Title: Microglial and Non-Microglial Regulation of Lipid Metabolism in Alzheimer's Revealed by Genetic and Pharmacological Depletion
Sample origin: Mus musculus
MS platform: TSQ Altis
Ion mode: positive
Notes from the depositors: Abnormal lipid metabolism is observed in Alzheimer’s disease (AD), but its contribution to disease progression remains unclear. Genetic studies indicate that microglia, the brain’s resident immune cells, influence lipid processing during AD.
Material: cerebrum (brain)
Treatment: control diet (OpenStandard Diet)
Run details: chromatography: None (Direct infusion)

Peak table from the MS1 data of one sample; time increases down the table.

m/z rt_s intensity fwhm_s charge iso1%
665.4 71 1.7e5 10 - -
642.5 71 1.4e5 6 - -
626.7 71 1.3e5 16 - -
896.5 72 3.8e5 56 - -
687.3 72 3.4e5 21 - -
888.6 72 2.5e5 44 - -
988.9 72 2.4e5 49 - -
646.6 72 2.2e5 14 - -
984.4 72 2.0e5 26 - -
616.5 72 1.6e5 20 - -
612.4 72 1.4e5 14 - -
941.8 73 3.2e5 11 - -
873.5 73 2.9e5 59 - -
902.4 73 2.7e5 42 - -
884.8 73 2.6e5 10 - -
910.5 73 2.1e5 8 - -
668.9 73 2.0e5 10 - -
672.2 73 2.0e5 13 - -
927.0 73 2.0e5 11 - -
663.2 73 1.9e5 18 - -
688.3 74 3.0e5 32 - -
864.3 74 3.0e5 6 - -
964.0 74 2.2e5 73 - -
861.2 74 2.2e5 6 - -
940.1 74 1.8e5 7 - -
862.6 75 3.5e5 42 - -
989.8 75 2.6e5 39 - -
930.3 75 2.5e5 18 - -
995.8 75 2.1e5 18 - -
886.2 75 2.0e5 6 - -
936.1 75 1.8e5 10 - -
656.1 75 1.6e5 8 - -
731.0 75 5.5e5 8 - -
826.4 75 4.3e5 38 - -
869.6 75 3.2e5 21 - -
923.9 75 2.4e5 62 1 84
883.9 75 2.2e5 4 - -
964.4 75 2.2e5 10 - -
990.3 75 2.0e5 12 - -
985.2 75 1.9e5 22 - -
